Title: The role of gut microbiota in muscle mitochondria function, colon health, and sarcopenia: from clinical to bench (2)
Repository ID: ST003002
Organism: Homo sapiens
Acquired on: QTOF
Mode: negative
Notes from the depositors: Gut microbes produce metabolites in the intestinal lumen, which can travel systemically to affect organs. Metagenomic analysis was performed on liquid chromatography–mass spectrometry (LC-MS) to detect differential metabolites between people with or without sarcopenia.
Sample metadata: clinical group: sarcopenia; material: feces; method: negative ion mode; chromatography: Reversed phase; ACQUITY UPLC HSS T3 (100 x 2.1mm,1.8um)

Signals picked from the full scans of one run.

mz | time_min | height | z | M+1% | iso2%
351.211 | 7.83 | 3.6e2 | - | - | -
194.928 | 7.84 | 4.1e2 | - | - | -
349.214 | 7.84 | 9.1e2 | - | - | -
497.292 | 7.85 | 1.1e3 | 1 | 34 | -
768.861 | 7.85 | 3.2e2 | - | - | -
350.235 | 7.86 | 4.5e2 | - | - | -
521.293 | 7.87 | 6.9e2 | - | - | -
230.184 | 7.87 | 6.4e2 | - | - | -
198.907 | 7.87 | 3.9e2 | - | - | -
417.263 | 7.88 | 6.8e2 | - | - | -
173.013 | 7.88 | 4.0e2 | - | - | -
315.126 | 7.89 | 3.2e2 | - | - | -
157.123 | 7.89 | 3.9e2 | - | - | -
277.769 | 7.89 | 2.5e2 | - | - | -
197.906 | 7.90 | 8.4e2 | - | - | -
427.178 | 7.90 | 6.3e2 | - | - | -
245.895 | 7.91 | 1.1e3 | - | - | -
171.103 | 7.91 | 3.1e2 | - | - | -
141.017 | 7.92 | 7.6e2 | - | - | -
359.280 | 7.92 | 6.2e2 | - | - | -
315.253 | 7.92 | 6.2e2 | - | - | -
192.958 | 7.92 | 6.1e2 | - | - | -
504.331 | 7.92 | 5.1e2 | - | - | -
98.957 | 7.92 | 3.8e2 | - | - | -
516.306 | 7.93 | 4.3e2 | - | - | -
389.201 | 7.93 | 3.9e2 | - | - | -
493.292 | 7.93 | 3.5e2 | - | - | -
634.888 | 7.93 | 3.3e2 | - | - | -
469.224 | 7.94 | 3.5e2 | - | - | -
408.251 | 7.94 | 4.1e2 | - | - | -
293.211 | 7.95 | 5.1e2 | - | - | -
211.946 | 7.95 | 5.0e2 | - | - | -
473.216 | 7.95 | 3.7e2 | - | - | -
353.232 | 7.96 | 4.1e2 | - | - | -
329.188 | 7.96 | 3.4e2 | - | - | -
315.127 | 7.96 | 3.2e2 | - | - | -
155.865 | 7.97 | 4.8e2 | - | - | -
495.327 | 7.98 | 1.3e3 | 1 | 32 | -
523.238 | 7.99 | 1.0e3 | - | - | -
519.367 | 7.99 | 8.5e2 | 1 | 44 | -
499.916 | 7.99 | 4.0e2 | - | - | -
539.194 | 7.99 | 3.3e2 | - | - | -
427.260 | 8.00 | 8.2e2 | - | - | -
463.304 | 8.00 | 6.3e2 | - | - | -
521.347 | 8.00 | 3.0e2 | - | - | -
493.308 | 8.00 | 2.9e2 | - | - | -
536.229 | 8.01 | 3.6e2 | - | - | -
247.169 | 8.02 | 4.3e2 | - | - | -
496.220 | 8.02 | 3.8e2 | - | - | -
60.988 | 8.02 | 3.4e2 | - | - | -
429.259 | 8.02 | 3.0e2 | - | - | -
495.241 | 8.03 | 2.6e2 | - | - | -
524.242 | 8.04 | 2.6e2 | - | - | -
425.289 | 8.04 | 2.6e2 | - | - | -
538.186 | 8.04 | 1.2e3 | - | - | -
241.216 | 8.04 | 9.9e2 | - | - | -
877.528 | 8.04 | 6.5e2 | - | - | -
241.180 | 8.04 | 6.4e2 | - | - | -
249.149 | 8.05 | 8.1e2 | - | - | -
375.183 | 8.05 | 3.6e2 | - | - | -
311.222 | 8.05 | 2.6e2 | - | - | -
481.352 | 8.07 | 5.8e2 | - | - | -
210.949 | 8.07 | 5.4e2 | - | - | -
173.013 | 8.07 | 3.0e2 | - | - | -
317.131 | 8.08 | 7.8e2 | - | - | -
538.327 | 8.09 | 4.8e2 | - | - | -
244.198 | 8.09 | 2.6e2 | - | - | -
499.308 | 8.10 | 9.0e2 | 1 | 33 | -
143.868 | 8.10 | 3.1e2 | - | - | -
495.367 | 8.11 | 1.2e3 | 1 | 27 | -
471.323 | 8.11 | 6.1e2 | - | - | -
407.327 | 8.11 | 4.7e2 | - | - | -
211.946 | 8.11 | 3.9e2 | - | - | -
98.957 | 8.12 | 3.0e2 | - | - | -
210.999 | 8.13 | 3.5e2 | - | - | -
476.276 | 8.14 | 4.5e2 | - | - | -
353.227 | 8.14 | 5.7e2 | - | - | -
536.228 | 8.14 | 5.1e2 | - | - | -
497.256 | 8.14 | 4.7e2 | - | - | -
899.510 | 8.14 | 4.5e2 | - | - | -
101.002 | 8.14 | 3.6e2 | - | - | -
496.219 | 8.15 | 5.7e2 | - | - | -
520.263 | 8.15 | 5.7e2 | - | - | -
558.210 | 8.15 | 3.7e2 | - | - | -
163.076 | 8.16 | 4.9e2 | - | - | -
193.816 | 8.16 | 2.7e2 | - | - | -
60.988 | 8.17 | 2.9e2 | - | - | -
465.303 | 8.18 | 3.0e2 | - | - | -
199.170 | 8.18 | 3.6e2 | - | - | -
499.916 | 8.18 | 2.9e2 | - | - | -
199.902 | 8.19 | 3.6e2 | - | - | -
176.836 | 8.19 | 2.9e2 | - | - | -
315.128 | 8.20 | 3.9e2 | - | - | -
257.211 | 8.20 | 2.8e2 | - | - | -
117.020 | 8.20 | 2.6e2 | - | - | -
198.907 | 8.21 | 3.2e2 | - | - | -
183.175 | 8.22 | 4.9e2 | - | - | -
540.224 | 8.22 | 4.9e2 | - | - | -
770.862 | 8.22 | 2.8e2 | - | - | -
201.025 | 8.23 | 5.5e2 | - | - | -
270.974 | 8.23 | 2.7e2 | - | - | -
477.228 | 8.23 | 5.5e2 | - | - | -
308.136 | 8.23 | 5.0e2 | - | - | -
153.868 | 8.25 | 6.6e2 | - | - | -
473.288 | 8.25 | 5.8e2 | - | - | -
487.272 | 8.25 | 3.1e2 | - | - | -
284.931 | 8.25 | 3.0e2 | - | - | -
449.243 | 8.26 | 1.3e3 | - | - | -
523.361 | 8.26 | 5.3e2 | - | - | -
531.202 | 8.26 | 4.2e2 | - | - | -
511.233 | 8.26 | 4.0e2 | - | - | -
477.319 | 8.26 | 3.9e2 | - | - | -
145.865 | 8.26 | 3.1e2 | - | - | -
552.125 | 8.27 | 1.1e3 | - | - | -
554.122 | 8.27 | 9.6e2 | 1 | 32 | 34
516.148 | 8.27 | 5.2e2 | - | - | -
451.239 | 8.27 | 4.0e2 | - | - | -
521.346 | 8.27 | 3.4e2 | - | - | -
497.346 | 8.27 | 2.9e2 | - | - | -
573.194 | 8.28 | 1.0e3 | - | - | -
216.880 | 8.28 | 9.0e2 | - | - | -
170.888 | 8.28 | 7.7e2 | - | - | -
218.876 | 8.28 | 7.5e2 | - | - | -
172.884 | 8.28 | 5.2e2 | - | - | -
518.147 | 8.28 | 4.6e2 | - | - | -
143.868 | 8.28 | 3.9e2 | - | - | -
505.276 | 8.28 | 3.9e2 | - | - | -
451.305 | 8.28 | 3.4e2 | - | - | -
373.205 | 8.28 | 3.1e2 | - | - | -
495.278 | 8.28 | 2.4e2 | - | - | -
821.530 | 8.29 | 5.8e2 | - | - | -
493.292 | 8.29 | 5.4e2 | - | - | -
425.289 | 8.30 | 3.6e2 | - | - | -
422.267 | 8.31 | 8.3e2 | 1 | 40 | -
575.190 | 8.31 | 4.4e2 | - | - | -
850.608 | 8.32 | 8.0e2 | - | - | -
216.853 | 8.32 | 4.1e2 | - | - | -
851.613 | 8.33 | 7.0e2 | - | - | -
464.276 | 8.33 | 3.5e2 | - | - | -
60.988 | 8.33 | 2.9e2 | - | - | -
534.267 | 8.34 | 1.2e3 | - | - | -
896.664 | 8.34 | 1.1e3 | 1 | 41 | -
535.266 | 8.34 | 6.7e2 | - | - | -
707.543 | 8.34 | 5.1e2 | - | - | -
599.175 | 8.34 | 4.3e2 | - | - | -
779.544 | 8.35 | 1.3e3 | 1 | 48 | -
435.329 | 8.35 | 1.0e3 | - | - | -
895.660 | 8.35 | 1.0e3 | - | - | -
415.178 | 8.35 | 9.2e2 | - | - | -
534.302 | 8.35 | 8.2e2 | - | - | -
500.204 | 8.35 | 5.2e2 | - | - | -
498.325 | 8.35 | 5.2e2 | - | - | -
473.287 | 8.35 | 4.0e2 | - | - | -
494.293 | 8.36 | 5.7e2 | - | - | -
705.528 | 8.36 | 4.5e2 | - | - | -
432.311 | 8.36 | 4.4e2 | - | - | -
597.177 | 8.36 | 3.6e2 | - | - | -
171.139 | 8.37 | 4.6e2 | - | - | -
955.663 | 8.37 | 4.3e2 | - | - | -
609.343 | 8.37 | 3.3e2 | - | - | -
581.319 | 8.38 | 6.8e2 | - | - | -
554.301 | 8.38 | 4.0e2 | - | - | -
983.989 | 8.38 | 3.7e2 | - | - | -
578.344 | 8.38 | 7.4e2 | - | - | -
201.802 | 8.38 | 4.8e2 | - | - | -
495.366 | 8.39 | 5.8e2 | - | - | -
557.440 | 8.40 | 4.6e2 | - | - | -
495.330 | 8.40 | 3.6e2 | - | - | -
438.261 | 8.40 | 3.3e2 | - | - | -
450.330 | 8.41 | 4.3e2 | - | - | -
308.136 | 8.41 | 3.5e2 | - | - | -
499.916 | 8.43 | 3.9e2 | - | - | -
650.865 | 8.43 | 3.3e2 | - | - | -
285.161 | 8.45 | 8.9e2 | - | - | -
59.015 | 8.45 | 7.7e2 | - | - | -
373.205 | 8.45 | 2.9e2 | - | - | -
195.933 | 8.46 | 3.4e2 | - | - | -
447.312 | 8.46 | 3.4e2 | - | - | -
216.854 | 8.46 | 3.3e2 | - | - | -
159.939 | 8.46 | 2.8e2 | - | - | -
257.819 | 8.47 | 4.3e2 | - | - | -
101.925 | 8.47 | 3.7e2 | - | - | -
422.266 | 8.48 | 6.0e2 | - | - | -
433.331 | 8.48 | 3.2e2 | - | - | -
485.302 | 8.48 | 1.2e3 | 1 | 27 | 36
255.232 | 8.48 | 3.6e2 | - | - | -
512.320 | 8.49 | 1.2e3 | 1 | 45 | -
244.199 | 8.49 | 4.8e2 | - | - | -
170.887 | 8.49 | 4.0e2 | - | - | -
549.283 | 8.50 | 2.9e2 | - | - | -
241.181 | 8.51 | 6.9e2 | - | - | -
241.793 | 8.51 | 5.1e2 | - | - | -
511.308 | 8.51 | 3.3e2 | - | - | -
270.974 | 8.51 | 3.2e2 | - | - | -
243.790 | 8.51 | 3.1e2 | - | - | -
464.277 | 8.52 | 9.3e2 | - | - | -
308.136 | 8.52 | 3.5e2 | - | - | -
556.345 | 8.52 | 3.3e2 | - | - | -
453.231 | 8.53 | 7.0e2 | - | - | -
219.845 | 8.53 | 5.3e2 | - | - | -
218.876 | 8.54 | 4.3e2 | - | - | -
222.952 | 8.55 | 7.9e2 | - | - | -
216.880 | 8.55 | 5.7e2 | - | - | -
255.821 | 8.55 | 4.2e2 | - | - | -
210.949 | 8.56 | 3.7e2 | - | - | -
160.935 | 8.56 | 3.3e2 | - | - | -
172.884 | 8.57 | 2.7e2 | - | - | -
192.958 | 8.58 | 4.3e2 | - | - | -
225.926 | 8.58 | 8.0e2 | - | - | -
221.842 | 8.58 | 3.7e2 | - | - | -
201.905 | 8.59 | 3.1e2 | - | - | -
211.946 | 8.60 | 4.0e2 | - | - | -
60.988 | 8.60 | 3.8e2 | - | - | -
197.906 | 8.61 | 6.4e2 | - | - | -
164.836 | 8.62 | 5.2e2 | - | - | -
495.367 | 8.62 | 3.8e2 | - | - | -
415.280 | 8.63 | 6.5e2 | - | - | -
516.307 | 8.63 | 3.7e2 | - | - | -
271.227 | 8.63 | 3.6e2 | - | - | -
102.924 | 8.63 | 3.1e2 | - | - | -
487.318 | 8.65 | 3.2e2 | - | - | -
514.336 | 8.66 | 8.9e2 | 1 | 35 | -
201.025 | 8.67 | 5.9e2 | - | - | -
550.244 | 8.68 | 4.3e2 | - | - | -
556.345 | 8.68 | 3.5e2 | - | - | -
927.541 | 8.68 | 6.8e2 | - | - | -
510.235 | 8.69 | 4.8e2 | - | - | -
160.935 | 8.73 | 3.9e2 | - | - | -
197.190 | 8.73 | 3.6e2 | - | - | -
170.887 | 8.73 | 3.0e2 | - | - | -
373.273 | 8.74 | 5.6e2 | - | - | -
392.288 | 8.74 | 3.4e2 | - | - | -
556.346 | 8.76 | 3.5e2 | - | - | -
257.819 | 8.76 | 3.1e2 | - | - | -
557.319 | 8.77 | 9.0e2 | - | - | -
479.336 | 8.77 | 4.7e2 | - | - | -
409.343 | 8.77 | 3.6e2 | - | - | -
530.300 | 8.77 | 5.8e2 | - | - | -
114.949 | 8.77 | 3.4e2 | - | - | -
500.913 | 8.77 | 2.7e2 | - | - | -
554.344 | 8.78 | 1.1e3 | - | - | -
612.258 | 8.79 | 3.4e2 | - | - | -
257.211 | 8.80 | 1.4e3 | - | - | -
245.895 | 8.80 | 1.1e3 | - | - | -
141.017 | 8.80 | 8.1e2 | - | - | -
478.292 | 8.81 | 5.1e2 | - | - | -
218.876 | 8.81 | 3.8e2 | - | - | -
102.924 | 8.81 | 2.9e2 | - | - | -
212.911 | 8.82 | 3.1e2 | - | - | -
172.883 | 8.82 | 2.5e2 | - | - | -
101.002 | 8.82 | 4.8e2 | - | - | -
160.936 | 8.82 | 3.4e2 | - | - | -
225.926 | 8.83 | 8.3e2 | - | - | -
204.970 | 8.85 | 3.5e2 | - | - | -
308.136 | 8.86 | 2.6e2 | - | - | -
337.238 | 8.87 | 9.2e2 | - | - | -
313.238 | 8.87 | 7.2e2 | - | - | -
373.274 | 8.88 | 6.7e2 | - | - | -
119.947 | 8.90 | 3.2e2 | - | - | -
455.246 | 8.90 | 3.1e2 | - | - | -
192.958 | 8.91 | 3.9e2 | - | - | -
770.860 | 8.91 | 3.4e2 | - | - | -
257.819 | 8.92 | 2.4e2 | - | - | -
491.336 | 8.93 | 5.8e2 | - | - | -
554.331 | 8.93 | 4.3e2 | - | - | -
60.988 | 8.93 | 3.3e2 | - | - | -
495.277 | 8.94 | 5.7e2 | - | - | -
650.865 | 8.94 | 3.8e2 | - | - | -
556.345 | 8.94 | 3.6e2 | - | - | -
211.947 | 8.94 | 3.4e2 | - | - | -
509.256 | 8.95 | 3.8e2 | - | - | -
195.933 | 8.95 | 3.6e2 | - | - | -
281.247 | 8.96 | 2.8e2 | - | - | -
138.019 | 8.96 | 2.8e2 | - | - | -
578.217 | 8.97 | 3.9e2 | - | - | -
500.912 | 8.97 | 3.1e2 | - | - | -
983.988 | 9.00 | 2.6e2 | - | - | -
102.924 | 9.02 | 3.2e2 | - | - | -
307.203 | 9.04 | 6.1e2 | - | - | -
204.970 | 9.04 | 3.7e2 | - | - | -
255.196 | 9.05 | 5.0e2 | - | - | -
201.802 | 9.07 | 3.2e2 | - | - | -
429.296 | 9.08 | 4.1e2 | - | - | -
421.290 | 9.08 | 3.7e2 | - | - | -
466.293 | 9.11 | 5.9e2 | - | - | -
497.291 | 9.11 | 3.8e2 | - | - | -
373.204 | 9.12 | 1.2e3 | 1 | 27 | -
770.861 | 9.12 | 4.0e2 | - | - | -
549.287 | 9.12 | 3.2e2 | - | - | -
500.912 | 9.12 | 2.9e2 | - | - | -
411.266 | 9.12 | 4.3e2 | - | - | -
204.970 | 9.14 | 3.1e2 | - | - | -
211.170 | 9.15 | 3.5e2 | - | - | -
371.258 | 9.16 | 4.7e2 | - | - | -
612.893 | 9.19 | 3.1e2 | - | - | -
201.905 | 9.21 | 4.3e2 | - | - | -
239.066 | 9.21 | 3.2e2 | - | - | -
269.211 | 9.22 | 3.0e2 | - | - | -
540.350 | 9.22 | 2.5e2 | - | - | -
163.076 | 9.22 | 6.6e2 | - | - | -
379.248 | 9.22 | 4.3e2 | - | - | -
382.222 | 9.23 | 7.5e2 | - | - | -
355.203 | 9.23 | 7.2e2 | - | - | -
466.293 | 9.23 | 6.3e2 | - | - | -
313.237 | 9.26 | 1.3e3 | - | - | -
359.234 | 9.26 | 6.1e2 | - | - | -
101.925 | 9.26 | 3.9e2 | - | - | -
204.970 | 9.26 | 3.1e2 | - | - | -
435.310 | 9.27 | 8.8e2 | - | - | -
433.248 | 9.27 | 6.0e2 | - | - | -
538.128 | 9.27 | 3.9e2 | - | - | -
216.880 | 9.27 | 3.4e2 | - | - | -
983.989 | 9.27 | 3.2e2 | - | - | -
560.191 | 9.27 | 1.1e3 | 1 | 44 | -
773.567 | 9.27 | 1.0e3 | 1 | 48 | -
137.892 | 9.28 | 1.3e3 | - | - | -
471.277 | 9.28 | 5.2e2 | - | - | -
212.910 | 9.28 | 4.1e2 | - | - | -
515.207 | 9.29 | 3.6e2 | - | - | -
462.297 | 9.30 | 8.2e2 | - | - | -
457.292 | 9.30 | 6.8e2 | - | - | -
612.893 | 9.30 | 2.6e2 | - | - | -
153.868 | 9.31 | 7.8e2 | - | - | -
155.865 | 9.31 | 7.0e2 | - | - | -
571.334 | 9.35 | 7.7e2 | - | - | -
544.316 | 9.35 | 4.2e2 | - | - | -
538.325 | 9.35 | 2.8e2 | - | - | -
568.359 | 9.36 | 8.0e2 | - | - | -
82.954 | 9.36 | 2.9e2 | - | - | -
626.274 | 9.37 | 4.6e2 | - | - | -
507.367 | 9.37 | 2.5e2 | - | - | -
201.802 | 9.38 | 3.2e2 | - | - | -
545.321 | 9.39 | 9.1e2 | 1 | 31 | -
373.274 | 9.41 | 9.0e2 | - | - | -
500.913 | 9.41 | 3.4e2 | - | - | -
160.936 | 9.44 | 3.1e2 | - | - | -
351.253 | 9.46 | 3.6e2 | - | - | -
243.195 | 9.46 | 3.9e2 | - | - | -
507.313 | 9.48 | 6.6e2 | - | - | -
101.002 | 9.50 | 4.2e2 | - | - | -
201.906 | 9.51 | 5.1e2 | - | - | -
82.954 | 9.51 | 3.1e2 | - | - | -
277.216 | 9.53 | 3.9e2 | - | - | -
146.966 | 9.54 | 1.1e3 | - | - | -
197.962 | 9.55 | 5.1e2 | - | - | -
983.988 | 9.56 | 3.0e2 | - | - | -
199.170 | 9.56 | 1.4e3 | - | - | -
101.925 | 9.57 | 3.4e2 | - | - | -
213.186 | 9.58 | 1.2e3 | - | - | -
249.962 | 9.58 | 3.7e2 | - | - | -
492.307 | 9.60 | 2.6e2 | - | - | -
465.302 | 9.61 | 3.2e2 | - | - | -
249.185 | 9.62 | 3.8e2 | - | - | -
295.227 | 9.65 | 1.2e3 | - | - | -
227.201 | 9.66 | 4.1e2 | - | - | -
295.263 | 9.66 | 2.7e2 | - | - | -
281.248 | 9.67 | 4.4e2 | - | - | -
253.793 | 9.68 | 4.1e2 | - | - | -
321.242 | 9.70 | 1.3e3 | - | - | -
357.219 | 9.70 | 4.1e2 | - | - | -
335.235 | 9.71 | 8.4e2 | - | - | -
138.890 | 9.71 | 4.2e2 | - | - | -
174.966 | 9.71 | 2.5e2 | - | - | -
212.910 | 9.72 | 5.5e2 | - | - | -
555.298 | 9.73 | 1.2e3 | 1 | 30 | -
509.217 | 9.73 | 8.2e2 | - | - | -
97.931 | 9.73 | 6.8e2 | - | - | -
538.383 | 9.73 | 6.1e2 | - | - | -
433.247 | 9.73 | 6.0e2 | - | - | -
199.850 | 9.73 | 6.0e2 | - | - | -
541.319 | 9.73 | 4.5e2 | - | - | -
461.270 | 9.73 | 4.1e2 | - | - | -
265.147 | 9.73 | 3.7e2 | - | - | -
214.859 | 9.73 | 3.6e2 | - | - | -
217.854 | 9.74 | 8.6e2 | - | - | -
575.139 | 9.74 | 7.9e2 | 1 | 44 | -
463.180 | 9.75 | 7.1e2 | - | - | -
457.291 | 9.75 | 5.3e2 | - | - | -
507.312 | 9.75 | 3.3e2 | - | - | -
716.581 | 9.76 | 6.4e2 | - | - | -
162.914 | 9.76 | 3.8e2 | - | - | -
515.207 | 9.76 | 5.2e2 | - | - | -
414.266 | 9.77 | 5.5e2 | - | - | -
973.415 | 9.77 | 5.0e2 | - | - | -
323.235 | 9.81 | 6.6e2 | - | - | -
271.226 | 9.81 | 3.5e2 | - | - | -
347.279 | 9.81 | 6.9e2 | - | - | -
295.263 | 9.81 | 3.8e2 | - | - | -
236.816 | 9.82 | 3.8e2 | - | - | -
155.865 | 9.83 | 6.0e2 | - | - | -
435.232 | 9.83 | 3.7e2 | - | - | -
980.011 | 9.83 | 2.9e2 | - | - | -
153.868 | 9.84 | 8.8e2 | - | - | -
226.978 | 9.84 | 3.7e2 | - | - | -
621.505 | 9.85 | 5.8e2 | - | - | -
399.183 | 9.85 | 5.2e2 | - | - | -
381.260 | 9.85 | 8.1e2 | - | - | -
103.977 | 9.85 | 7.4e2 | - | - | -
357.217 | 9.85 | 6.3e2 | - | - | -
253.794 | 9.85 | 2.5e2 | - | - | -
